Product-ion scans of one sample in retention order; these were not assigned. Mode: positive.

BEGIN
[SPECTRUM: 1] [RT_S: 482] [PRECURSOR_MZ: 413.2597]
413.2598=100
301.1299=62
188.9955=21
170.9833=9
302.1328=8
303.1355=2
189.9976=2
184.8652=1
171.9864=1
100.0433=1
219.9681=1
324.3499=1
91.0199=1
END

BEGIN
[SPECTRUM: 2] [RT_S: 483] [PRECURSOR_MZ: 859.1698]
859.1674=100
855.5779=5
413.2566=4
633.1453=4
414.2613=4
856.5938=4
857.5974=3
284.8017=3
184.8682=3
788.1325=2
857.2000=2
359.0185=2
635.1498=2
211.0022=2
END

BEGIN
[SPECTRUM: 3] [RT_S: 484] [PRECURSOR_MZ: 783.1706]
783.1694=100
779.5792=4
355.0572=3
357.0577=2
393.2900=2
780.5872=1
413.2603=1
781.1885=1
356.0606=1
573.1492=1
361.0170=1
359.0230=1
431.0887=1
299.0550=1
END

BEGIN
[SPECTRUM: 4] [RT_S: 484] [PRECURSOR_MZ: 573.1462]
573.1450=100
237.0629=5
301.0471=4
357.0586=4
239.0603=3
299.0508=2
223.0449=2
300.0488=2
238.0630=2
283.0344=1
225.0390=1
358.0585=1
284.9972=1
373.0918=1
END

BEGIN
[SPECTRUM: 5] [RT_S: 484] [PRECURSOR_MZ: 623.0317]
623.0322=100
540.0031=83
477.9855=33
558.0146=26
393.9638=17
475.9886=16
455.9829=15
415.9643=12
413.9694=11
331.9440=8
541.0083=8
564.1577=6
351.9511=6
457.9780=6
END

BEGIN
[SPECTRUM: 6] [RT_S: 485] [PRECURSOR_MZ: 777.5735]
777.5731=100
355.0606=10
573.1456=7
164.8974=5
576.1476=5
574.1472=4
223.0463=4
429.0831=4
262.8740=3
575.1417=3
299.0477=3
142.9126=3
356.0600=2
283.2524=2
END

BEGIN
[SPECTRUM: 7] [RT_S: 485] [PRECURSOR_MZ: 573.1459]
573.1453=100
237.0623=6
357.0588=5
301.0469=4
239.0603=4
299.0488=3
238.0639=3
300.0499=2
223.0454=2
286.9950=2
283.0348=2
225.0282=1
356.0605=1
281.0365=1
END

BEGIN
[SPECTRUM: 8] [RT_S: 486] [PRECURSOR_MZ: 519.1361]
299.0491=100
281.0370=41
149.0198=33
167.0325=30
300.0498=27
344.9669=23
301.0471=13
147.0402=13
282.0381=11
225.0257=11
415.0299=11
239.0788=10
326.9549=9
359.0186=9
END

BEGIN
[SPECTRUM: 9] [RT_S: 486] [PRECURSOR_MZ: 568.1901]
237.0623=100
299.0490=82
355.0603=61
223.0456=41
281.0371=28
284.9956=27
225.0252=24
300.0496=24
238.0637=22
356.0609=22
149.0198=14
359.0190=12
239.0614=11
301.0480=11
END

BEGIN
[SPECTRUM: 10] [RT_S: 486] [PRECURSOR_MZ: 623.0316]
623.0319=100
540.0032=78
477.9852=27
558.0154=25
475.9897=15
455.9824=14
393.9630=13
413.9702=10
415.9656=10
541.0056=10
564.1573=7
331.9432=7
351.9495=6
457.9787=5
END

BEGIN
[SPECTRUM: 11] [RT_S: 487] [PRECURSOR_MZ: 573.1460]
573.1448=100
301.0475=5
237.0626=5
239.0625=4
357.0601=4
299.0504=4
238.0632=2
300.0470=2
287.0013=2
283.0359=2
355.0596=2
225.0402=2
358.0597=2
281.0370=2
END

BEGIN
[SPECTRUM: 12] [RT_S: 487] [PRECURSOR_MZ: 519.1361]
299.0488=100
281.0380=43
225.0245=40
149.0200=31
300.0487=27
167.0328=25
223.0455=25
344.9662=18
147.0403=13
301.0483=13
73.0106=9
359.0182=9
207.0134=9
326.9548=9
END

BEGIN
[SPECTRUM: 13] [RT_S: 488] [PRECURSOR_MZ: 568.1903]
237.0629=100
299.0489=93
355.0601=66
223.0461=39
225.0259=35
284.9966=31
300.0501=30
238.0640=28
356.0627=22
281.0361=18
371.0945=16
239.0642=15
301.0465=14
266.9838=13
END

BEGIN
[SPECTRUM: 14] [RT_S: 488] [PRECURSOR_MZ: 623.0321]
623.0316=100
540.0038=75
477.9844=30
558.0143=29
475.9888=16
393.9625=15
455.9826=14
413.9704=11
415.9662=11
541.0079=10
331.9439=9
351.9507=6
457.9794=6
291.9244=5
END

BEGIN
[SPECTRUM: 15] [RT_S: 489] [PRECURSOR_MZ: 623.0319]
623.0320=100
540.0040=83
477.9877=33
558.0176=27
393.9627=19
475.9902=18
455.9823=17
415.9648=12
413.9706=11
331.9449=11
541.0063=10
289.9292=7
351.9514=7
457.9780=7
END

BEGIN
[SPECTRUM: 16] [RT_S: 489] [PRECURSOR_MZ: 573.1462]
573.1457=100
237.0630=3
300.0471=3
299.0511=3
301.0480=2
184.8669=2
357.0589=2
239.0625=2
283.0371=2
225.0402=2
285.9985=2
284.9963=1
302.0474=1
149.0185=1
END

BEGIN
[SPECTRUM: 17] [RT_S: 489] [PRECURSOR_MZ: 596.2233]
355.0602=100
284.9964=49
196.1126=49
239.0778=40
357.0584=40
266.9843=36
184.8670=35
356.0574=34
89.0257=29
133.0604=26
299.0525=25
167.0314=25
85.0670=23
221.0672=20
END

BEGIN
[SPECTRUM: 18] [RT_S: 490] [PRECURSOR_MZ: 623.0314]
623.0321=100
540.0037=80
477.9860=31
558.0138=24
393.9635=16
455.9830=16
475.9901=16
541.0054=11
415.9665=10
413.9682=10
331.9441=7
289.9304=6
457.9787=5
351.9481=5
END

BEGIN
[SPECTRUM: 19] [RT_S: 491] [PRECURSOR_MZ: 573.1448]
573.1456=100
184.8685=7
237.0647=5
239.0606=4
357.0549=4
358.0481=3
284.8017=3
346.7807=3
223.0473=2
169.0327=2
289.1467=2
571.4076=2
151.0163=2
299.0541=2
END

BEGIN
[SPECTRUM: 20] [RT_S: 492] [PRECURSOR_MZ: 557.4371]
557.4380=100
355.0632=3
223.0446=2
299.0486=2
285.0006=1
184.8673=1
225.0270=1
285.9957=1
356.0598=1
555.4349=1
266.9853=1
555.3854=1
207.0143=1
284.8020=1
END

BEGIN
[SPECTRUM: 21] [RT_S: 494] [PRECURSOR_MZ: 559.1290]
559.1302=100
557.4359=76
184.8699=10
80.9118=8
185.8698=7
284.7981=6
556.4330=4
557.3584=4
200.9299=4
95.0538=4
357.0718=4
187.0880=4
82.9086=4
END

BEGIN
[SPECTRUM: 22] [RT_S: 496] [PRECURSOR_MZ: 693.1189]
693.1183=100
634.1571=1
184.8667=1
416.0285=1
691.4811=1
402.9722=1
633.1528=1
420.9892=1
361.0146=1
491.0453=1
690.4661=1
END

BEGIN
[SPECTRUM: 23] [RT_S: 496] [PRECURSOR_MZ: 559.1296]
559.1306=100
557.4380=34
184.8688=28
284.8015=13
357.0612=11
158.9401=6
120.9399=6
181.1391=5
224.0462=5
556.4354=4
342.7689=4
441.3165=4
163.0808=4
287.9897=4
END

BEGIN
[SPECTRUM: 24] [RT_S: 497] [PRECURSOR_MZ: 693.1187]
693.1187=100
633.1539=1
492.0533=1
417.0255=1
END

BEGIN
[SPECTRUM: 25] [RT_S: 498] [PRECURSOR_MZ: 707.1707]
707.1707=100
357.0594=4
355.0602=3
356.0612=2
223.0455=2
299.0502=2
361.0179=2
431.0805=2
301.0466=1
359.0191=1
358.0596=1
360.0217=1
373.0917=1
225.0391=1
END

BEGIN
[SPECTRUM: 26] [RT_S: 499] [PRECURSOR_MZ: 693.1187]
693.1187=100
361.0198=2
357.0551=2
358.0608=1
356.0607=1
359.0577=1
301.0520=1
362.0162=1
633.1474=1
344.0047=1
300.0486=1
432.0841=1
224.0453=1
223.0490=1
END

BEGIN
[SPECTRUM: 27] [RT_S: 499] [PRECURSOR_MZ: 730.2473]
355.0608=100
467.0984=66
541.1199=52
359.0203=45
429.0809=41
371.0933=39
285.0201=31
299.0507=30
223.0455=30
356.0620=29
285.0014=25
468.0992=24
542.1221=23
360.0215=22
END

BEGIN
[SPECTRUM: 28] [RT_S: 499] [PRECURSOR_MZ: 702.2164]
355.0605=100
299.0493=40
223.0457=38
359.0193=38
356.0613=36
371.0923=27
429.0829=25
284.9966=25
357.0585=19
341.0081=16
281.0375=15
225.0255=14
360.0199=12
300.0505=11
END

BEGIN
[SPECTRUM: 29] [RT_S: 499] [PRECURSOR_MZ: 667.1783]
359.0192=100
341.0081=40
360.0197=32
355.0603=31
429.0822=29
225.0253=25
239.0784=25
149.0196=20
284.9962=19
299.0492=17
167.0325=17
361.0177=17
342.0083=13
221.0661=13
END

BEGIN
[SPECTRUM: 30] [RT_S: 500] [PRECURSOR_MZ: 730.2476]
355.0611=100
359.0194=79
429.0818=49
541.1187=44
356.0609=44
223.0458=42
371.0929=40
467.0965=38
299.0489=33
430.0833=33
360.0197=33
357.0590=28
341.0097=23
284.9958=23
END

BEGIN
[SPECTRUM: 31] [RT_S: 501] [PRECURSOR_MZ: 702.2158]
355.0608=100
299.0493=41
223.0457=39
359.0194=37
356.0613=35
371.0925=26
284.9964=25
429.0829=23
357.0589=18
341.0081=17
281.0377=17
225.0259=15
360.0201=11
266.9845=11
END

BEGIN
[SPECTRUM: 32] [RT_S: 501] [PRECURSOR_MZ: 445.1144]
359.0193=100
149.0196=61
225.0252=56
341.0078=51
167.0323=50
360.0199=33
147.0403=28
73.0106=26
342.9904=23
361.0170=21
324.9758=20
342.0083=16
207.0128=15
226.0261=12
END

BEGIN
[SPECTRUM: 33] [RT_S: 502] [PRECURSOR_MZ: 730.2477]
355.0607=100
359.0197=73
429.0826=47
356.0614=45
360.0202=39
223.0457=39
371.0915=34
299.0493=33
341.0079=31
357.0592=30
430.0834=29
361.0172=25
284.9967=23
239.0788=21
END

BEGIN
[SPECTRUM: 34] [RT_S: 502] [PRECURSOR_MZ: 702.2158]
355.0606=100
299.0495=43
223.0459=41
359.0195=39
356.0613=37
284.9965=27
371.0923=24
429.0825=23
357.0589=19
341.0079=19
281.0376=18
225.0261=16
360.0200=13
300.0502=12
END

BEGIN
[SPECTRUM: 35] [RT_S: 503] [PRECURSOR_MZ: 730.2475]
355.0600=100
359.0208=79
467.0971=69
541.1187=51
356.0630=46
285.0230=46
223.0456=46
429.0825=38
371.0929=37
299.0493=34
284.9970=33
360.0216=30
357.0583=29
468.0978=29
END

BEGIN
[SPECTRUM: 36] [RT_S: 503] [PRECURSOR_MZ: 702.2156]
355.0605=100
299.0498=47
359.0197=44
223.0458=43
356.0612=36
284.9966=30
371.0920=24
429.0829=22
357.0587=19
225.0258=18
341.0083=16
281.0378=16
360.0201=13
300.0500=12
END

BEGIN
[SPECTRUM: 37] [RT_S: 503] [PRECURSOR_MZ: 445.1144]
359.0191=100
225.0252=70
149.0200=65
167.0325=57
341.0082=46
360.0204=43
342.9896=31
147.0410=31
73.0107=29
324.9746=24
361.0167=19
342.0096=18
207.0123=16
226.0254=15
END

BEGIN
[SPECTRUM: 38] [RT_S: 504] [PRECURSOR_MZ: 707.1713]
707.1710=100
357.0597=5
355.0602=4
356.0616=3
223.0463=3
299.0503=2
361.0187=2
301.0468=2
358.0583=2
359.0190=2
300.0509=2
373.0903=2
431.0818=1
360.0202=1
END

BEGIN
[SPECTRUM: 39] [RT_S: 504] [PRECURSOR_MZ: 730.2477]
355.0597=100
467.0987=79
541.1182=67
359.0205=53
299.0518=42
356.0611=40
429.0815=39
371.0944=32
285.0256=30
284.9969=27
468.0981=26
223.0457=25
542.1229=23
357.0608=21
END

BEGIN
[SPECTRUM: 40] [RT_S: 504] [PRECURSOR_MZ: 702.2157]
355.0603=100
299.0495=44
359.0193=41
223.0458=38
356.0611=34
284.9964=27
371.0930=24
429.0820=21
357.0587=21
225.0257=16
341.0077=16
281.0376=16
360.0204=13
300.0499=12
END

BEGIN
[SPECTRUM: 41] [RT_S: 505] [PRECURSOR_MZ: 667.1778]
359.0194=100
341.0076=40
360.0201=33
355.0602=28
225.0252=27
429.0822=26
239.0781=25
284.9961=20
167.0325=19
361.0177=19
149.0195=18
299.0498=18
221.0667=13
342.0084=12
END

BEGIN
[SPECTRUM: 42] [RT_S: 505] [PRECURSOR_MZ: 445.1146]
359.0191=100
225.0255=66
149.0196=60
167.0326=47
341.0067=38
360.0186=33
147.0399=32
73.0106=32
342.9917=23
324.9764=17
361.0185=17
342.0088=16
207.0126=12
299.0467=10
END

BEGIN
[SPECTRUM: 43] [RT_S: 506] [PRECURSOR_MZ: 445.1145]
359.0188=100
149.0199=70
225.0251=60
167.0327=50
341.0075=42
73.0109=38
360.0202=32
147.0390=26
324.9745=24
361.0165=23
342.9911=21
207.0132=17
284.9957=15
342.0062=14
END

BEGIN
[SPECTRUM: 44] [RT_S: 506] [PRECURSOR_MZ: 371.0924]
284.9961=100
299.0474=48
266.9844=45
225.0258=34
268.9622=25
285.9950=21
281.0370=19
73.0114=18
300.0491=13
286.9951=13
283.0156=13
269.9662=13
149.0193=12
267.9855=10
END

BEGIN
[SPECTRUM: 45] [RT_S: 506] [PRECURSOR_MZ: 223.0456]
208.9928=100
207.0134=74
190.9803=67
209.9936=17
208.0148=17
191.9805=11
210.9915=6
150.9987=5
192.9698=5
188.9996=5
73.0092=4
169.0112=4
194.9766=4
162.9498=4
END

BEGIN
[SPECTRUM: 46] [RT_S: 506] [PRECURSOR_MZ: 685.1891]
355.0608=100
359.0187=74
223.0455=45
284.9972=37
299.0487=33
356.0611=32
429.0822=32
371.0930=26
360.0197=26
357.0587=23
341.0078=22
225.0258=17
361.0169=14
167.0316=14
END

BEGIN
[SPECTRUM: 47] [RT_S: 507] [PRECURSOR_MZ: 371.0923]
284.9949=100
266.9834=48
73.0104=46
268.9627=42
299.0519=39
225.0271=33
281.0350=20
167.0339=17
300.0502=16
285.9970=14
149.0190=14
283.0192=12
286.9897=12
250.9524=10
END

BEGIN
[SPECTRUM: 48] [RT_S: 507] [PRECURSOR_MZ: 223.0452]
208.9916=100
207.0133=76
190.9810=49
209.9934=21
191.9787=11
208.0129=11
210.9929=8
196.9561=8
192.9766=7
151.0016=5
132.9883=4
91.0223=3
169.0093=3
152.9230=3
END

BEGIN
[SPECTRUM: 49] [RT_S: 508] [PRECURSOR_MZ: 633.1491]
633.1505=100
357.0616=10
355.0625=9
356.0657=4
225.0258=4
223.0438=3
358.0599=3
286.9959=3
361.0243=3
631.4673=3
299.0514=2
284.7988=2
301.0484=2
373.0628=2
END

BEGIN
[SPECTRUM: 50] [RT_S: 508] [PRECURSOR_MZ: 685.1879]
355.0610=100
359.0189=86
356.0617=45
223.0451=40
299.0484=34
284.9963=34
341.0088=33
429.0838=30
371.0915=30
360.0184=25
225.0264=21
357.0589=19
430.0829=17
167.0332=17
END

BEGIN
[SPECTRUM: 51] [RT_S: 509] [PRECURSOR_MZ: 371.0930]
284.9969=100
266.9831=53
299.0499=41
268.9641=30
285.9981=21
281.0366=20
73.0098=18
167.0322=17
225.0266=15
184.8672=13
265.0044=13
303.0036=11
149.0192=11
269.9660=10
END

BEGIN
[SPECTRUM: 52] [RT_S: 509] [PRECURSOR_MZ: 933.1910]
933.1890=100
707.1703=5
708.1712=3
417.0286=2
359.0209=2
709.1763=2
355.0595=1
356.0611=1
675.1149=1
357.0520=1
415.0309=1
416.0314=1
361.0247=1
373.0909=1
END

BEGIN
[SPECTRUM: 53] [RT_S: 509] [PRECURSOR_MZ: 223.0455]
208.9921=100
207.0125=77
190.9806=62
208.0130=16
191.9802=13
196.9572=9
137.9389=9
192.9780=8
169.0131=8
214.9661=8
209.9904=7
176.9622=4
END

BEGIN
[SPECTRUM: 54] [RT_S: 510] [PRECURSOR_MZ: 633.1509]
633.1492=100
355.0593=6
356.0623=4
630.4662=4
357.0579=3
358.0599=3
359.0216=3
299.0483=3
286.9946=3
223.0469=3
631.4924=2
225.0327=2
371.0919=2
631.4518=2
END

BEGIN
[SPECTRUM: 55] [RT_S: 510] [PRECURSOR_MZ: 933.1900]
933.1898=100
355.0603=2
359.0329=2
357.0515=2
356.0597=2
675.1080=2
415.0319=1
416.0321=1
358.0437=1
361.0154=1
417.0280=1
360.0220=1
707.1735=1
299.0500=1
END

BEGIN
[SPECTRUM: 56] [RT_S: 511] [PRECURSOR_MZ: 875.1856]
355.0600=100
299.0491=71
239.0784=69
359.0192=64
149.0199=44
415.0298=43
167.0329=39
474.9992=34
356.0617=34
221.0667=34
225.0244=29
429.0818=26
281.0375=25
284.9969=25
END

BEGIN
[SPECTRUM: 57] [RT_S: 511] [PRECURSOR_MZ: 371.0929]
284.9955=100
299.0483=32
266.9874=27
268.9655=26
286.9932=16
225.0254=16
73.0107=16
184.8687=15
285.9934=14
355.0612=11
281.0373=10
283.0148=9
91.0241=8
149.0203=8
END

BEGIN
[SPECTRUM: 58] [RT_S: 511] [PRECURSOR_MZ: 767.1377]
767.1401=100
707.1722=24
708.1717=14
709.1658=10
710.1754=7
284.8008=5
417.0234=4
133.0736=4
633.1520=4
357.0546=3
491.0513=3
765.1665=3
184.8693=2
362.0154=2
END

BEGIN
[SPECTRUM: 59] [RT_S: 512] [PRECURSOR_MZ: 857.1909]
857.1899=100
355.0616=3
357.0587=2
356.0636=2
431.0804=2
299.0524=2
300.0524=1
223.0470=1
430.0831=1
429.0843=1
633.1483=1
361.0178=1
282.0363=1
359.0198=1
END

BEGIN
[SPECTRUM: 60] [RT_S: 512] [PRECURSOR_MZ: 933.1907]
933.1891=100
707.1721=12
708.1708=6
709.1661=4
355.0594=4
675.1052=3
299.0530=2
416.0313=2
415.0241=2
710.1706=2
359.0217=2
342.7629=2
357.0411=2
711.1647=2
END

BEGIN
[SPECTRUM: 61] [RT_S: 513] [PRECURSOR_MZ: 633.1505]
633.1504=100
357.0636=9
356.0616=8
355.0600=6
223.0442=6
299.0500=5
286.9922=5
284.9979=5
226.9312=3
302.0517=3
301.0467=2
224.0486=2
225.0414=2
631.4311=2
END

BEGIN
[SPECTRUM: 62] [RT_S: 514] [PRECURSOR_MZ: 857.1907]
857.1895=100
355.0625=3
356.0598=3
721.1892=2
357.0588=2
722.1872=2
429.0819=1
431.0761=1
372.0947=1
300.0500=1
361.0154=1
223.0438=1
225.0258=1
299.0474=1
END

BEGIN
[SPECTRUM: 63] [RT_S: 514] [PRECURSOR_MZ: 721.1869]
721.1865=100
371.0753=3
357.0576=3
370.0779=2
369.0754=2
361.0160=1
223.0446=1
355.0624=1
301.0452=1
356.0631=1
300.0562=1
299.0484=1
372.0849=1
239.0637=1
END

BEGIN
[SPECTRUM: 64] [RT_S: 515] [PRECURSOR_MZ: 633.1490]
633.1514=100
357.0576=6
284.9965=3
355.0612=3
631.4446=3
630.4911=3
356.0613=2
284.7983=2
184.8679=2
223.0451=2
286.9929=2
158.9427=2
373.0851=2
629.4961=2
END

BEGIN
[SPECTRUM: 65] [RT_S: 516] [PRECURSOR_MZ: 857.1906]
857.1902=100
223.0454=5
355.0578=4
855.1948=3
633.1556=3
634.1652=3
688.4687=3
722.1909=3
284.7994=3
226.9369=2
190.8807=2
358.0523=2
854.6039=2
360.0160=2
END

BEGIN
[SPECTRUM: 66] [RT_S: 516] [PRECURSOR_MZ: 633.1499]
633.1481=100
223.0470=7
357.0588=7
356.0609=6
355.0608=5
284.9958=4
158.9421=3
630.4943=3
631.5024=3
284.8036=3
361.0186=2
184.8703=2
225.0257=2
299.0460=2
END

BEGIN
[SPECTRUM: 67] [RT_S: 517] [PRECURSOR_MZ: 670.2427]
359.0188=100
355.0605=68
149.0195=29
225.0226=29
360.0179=29
341.0072=26
361.0192=26
284.9935=25
299.0474=24
239.0751=21
167.0327=20
429.0816=19
343.0046=14
357.0619=13
END

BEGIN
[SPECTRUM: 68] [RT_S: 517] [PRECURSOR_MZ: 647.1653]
647.1652=100
357.0574=11
355.0600=8
237.0621=7
356.0603=6
239.0615=5
358.0590=5
301.0492=4
299.0511=4
286.9952=4
373.0903=3
238.0635=3
284.9965=3
300.0502=3
END

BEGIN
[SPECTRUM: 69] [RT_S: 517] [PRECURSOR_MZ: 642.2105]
355.0601=100
237.0620=72
299.0492=44
356.0609=34
284.9965=31
223.0449=22
359.0181=22
357.0576=20
281.0377=18
371.0920=18
238.0634=16
300.0501=12
225.0247=12
266.9843=10
END

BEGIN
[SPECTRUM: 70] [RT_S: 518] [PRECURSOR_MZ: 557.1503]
557.1483=100
355.0643=20
299.0462=17
225.0382=14
555.4216=12
184.8688=10
357.0627=10
80.9133=9
365.1540=8
223.0454=8
356.0656=7
207.0147=7
216.9056=7
267.9830=7
END

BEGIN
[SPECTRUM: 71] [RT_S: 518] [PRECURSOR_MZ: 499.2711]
499.2729=100
497.3753=37
184.8689=4
497.1801=4
441.2267=3
391.1922=3
158.9400=3
497.3029=3
496.3846=2
265.0461=2
END

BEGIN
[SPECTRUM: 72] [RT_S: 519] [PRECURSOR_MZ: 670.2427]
355.0618=100
359.0190=74
299.0480=44
237.0635=34
429.0834=30
356.0601=30
225.0243=30
360.0198=29
284.9965=28
239.0777=27
167.0306=25
341.0075=21
430.0802=21
221.0652=20
END

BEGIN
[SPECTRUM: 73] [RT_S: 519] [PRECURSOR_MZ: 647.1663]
647.1655=100
357.0583=15
237.0623=10
355.0602=9
356.0612=8
239.0607=7
301.0477=6
238.0638=5
299.0492=5
358.0588=5
361.0177=4
284.9960=4
286.9940=3
300.0499=3
END

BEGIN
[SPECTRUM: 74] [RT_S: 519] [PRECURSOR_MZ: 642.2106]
355.0603=100
237.0622=73
299.0491=41
356.0613=36
284.9962=31
223.0457=23
359.0193=21
357.0591=19
238.0631=16
371.0924=16
281.0375=15
225.0253=13
300.0499=12
266.9843=12
END

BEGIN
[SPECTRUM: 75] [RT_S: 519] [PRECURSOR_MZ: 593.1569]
355.0600=100
284.9964=62
299.0489=46
239.0781=36
356.0607=33
266.9847=25
357.0583=19
281.0373=19
221.0661=18
285.9963=17
149.0198=17
167.0324=16
418.9882=14
300.0493=13
END

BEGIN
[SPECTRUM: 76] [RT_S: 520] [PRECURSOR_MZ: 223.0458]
208.9922=100
190.9800=91
207.0131=82
209.9927=19
191.9800=11
208.0138=10
150.9995=8
210.9898=7
73.0104=6
169.0123=6
192.9787=6
132.9839=5
196.9558=4
214.9668=3
END

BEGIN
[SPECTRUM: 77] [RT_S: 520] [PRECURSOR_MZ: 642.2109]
355.0605=100
237.0626=85
299.0493=47
356.0615=36
284.9962=36
223.0460=25
359.0192=24
357.0587=20
238.0636=19
281.0374=17
371.0923=16
225.0260=15
266.9843=14
300.0508=13
END

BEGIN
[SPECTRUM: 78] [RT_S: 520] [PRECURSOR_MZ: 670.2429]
355.0617=100
237.0622=63
359.0211=63
299.0487=46
356.0616=44
225.0223=39
284.9975=38
239.0793=34
360.0192=33
429.0823=30
167.0332=28
357.0587=27
341.0045=27
149.0203=26
END

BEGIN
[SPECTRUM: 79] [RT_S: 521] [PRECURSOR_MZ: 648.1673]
648.1668=100
357.0592=10
358.0600=8
237.0625=5
356.0608=5
239.0602=5
238.0620=4
355.0606=3
286.9944=3
301.0464=3
300.0512=3
284.9962=3
299.0507=3
361.0185=3
END

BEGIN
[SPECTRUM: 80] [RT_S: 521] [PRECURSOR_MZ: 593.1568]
355.0601=100
284.9965=86
299.0493=69
239.0781=44
356.0613=34
266.9841=30
167.0325=24
357.0587=24
281.0384=23
221.0650=22
149.0195=20
300.0502=19
285.9963=18
73.0103=17
END

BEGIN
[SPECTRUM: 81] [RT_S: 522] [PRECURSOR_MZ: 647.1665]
647.1663=100
357.0570=12
237.0628=11
355.0624=9
356.0641=6
239.0611=5
238.0636=5
299.0490=5
361.0183=5
284.9968=5
301.0477=4
286.9909=4
285.9987=3
431.0813=3
END

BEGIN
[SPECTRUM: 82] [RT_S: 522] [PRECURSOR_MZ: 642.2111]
355.0597=100
237.0624=83
299.0485=51
284.9965=35
356.0597=31
640.4457=30
238.0628=25
359.0180=25
223.0451=21
357.0582=20
371.0954=18
281.0367=17
300.0479=11
266.9821=10
END

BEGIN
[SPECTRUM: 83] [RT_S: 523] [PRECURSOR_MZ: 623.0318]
623.0322=100
540.0036=87
477.9855=33
558.0149=26
455.9811=17
393.9627=15
475.9881=15
413.9709=11
331.9433=10
415.9650=10
541.0068=9
351.9511=7
457.9771=5
289.9312=5
END

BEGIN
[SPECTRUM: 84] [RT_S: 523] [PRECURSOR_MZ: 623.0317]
623.0317=100
540.0038=86
477.9848=32
558.0137=29
393.9634=20
475.9894=18
455.9819=15
413.9673=13
415.9655=10
331.9419=9
541.0079=8
351.9499=8
289.9306=6
457.9787=6
END

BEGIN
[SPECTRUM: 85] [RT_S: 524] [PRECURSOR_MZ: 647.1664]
647.1650=100
237.0623=13
357.0582=12
355.0604=7
356.0614=7
239.0633=7
361.0139=5
284.9989=4
359.0177=4
299.0480=4
238.0647=4
301.0471=4
358.0605=4
300.0504=4
END

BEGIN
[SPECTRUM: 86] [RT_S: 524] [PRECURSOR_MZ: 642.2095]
355.0609=100
237.0633=74
299.0496=53
356.0626=44
284.9964=40
357.0587=23
223.0443=20
281.0356=20
359.0198=19
640.4430=19
238.0637=16
371.0902=13
225.0267=12
300.0479=11
END

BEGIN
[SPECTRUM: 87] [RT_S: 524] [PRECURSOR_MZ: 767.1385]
767.1397=100
707.1753=5
764.5308=3
765.0304=3
708.1669=3
226.9356=2
284.7976=2
765.5509=2
266.9901=2
633.1457=2
485.1093=2
158.9401=1
184.0530=1
648.1756=1
END

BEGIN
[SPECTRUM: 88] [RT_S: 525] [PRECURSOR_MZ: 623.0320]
623.0323=100
540.0039=88
477.9847=34
558.0137=29
475.9890=22
393.9633=20
455.9822=17
413.9709=12
331.9428=12
415.9648=11
351.9528=10
541.0051=10
289.9285=8
457.9805=7
END

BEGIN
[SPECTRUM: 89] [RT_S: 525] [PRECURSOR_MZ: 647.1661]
647.1652=100
357.0612=18
237.0614=12
356.0621=8
358.0583=8
300.0488=7
355.0612=7
285.9963=6
239.0603=6
223.0434=5
299.0513=5
645.4944=5
361.0197=4
284.8019=4
END

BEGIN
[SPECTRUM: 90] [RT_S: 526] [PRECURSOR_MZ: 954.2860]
355.0612=100
371.0930=67
299.0481=33
356.0602=26
372.0967=24
445.1147=23
429.0836=21
223.0451=20
357.0574=17
373.0886=16
297.0682=13
359.0197=12
300.0487=10
284.7990=7
END

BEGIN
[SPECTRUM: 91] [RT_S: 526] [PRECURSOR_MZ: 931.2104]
931.2088=100
355.0622=6
357.0576=6
356.0620=4
707.1741=3
223.0451=3
372.0910=3
429.0809=2
299.0515=2
284.9941=2
359.0201=2
371.0956=2
358.0581=2
373.0831=2
END

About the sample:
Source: Rivulariaceae (cyanobacteria)
Acquired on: maXis
Sample: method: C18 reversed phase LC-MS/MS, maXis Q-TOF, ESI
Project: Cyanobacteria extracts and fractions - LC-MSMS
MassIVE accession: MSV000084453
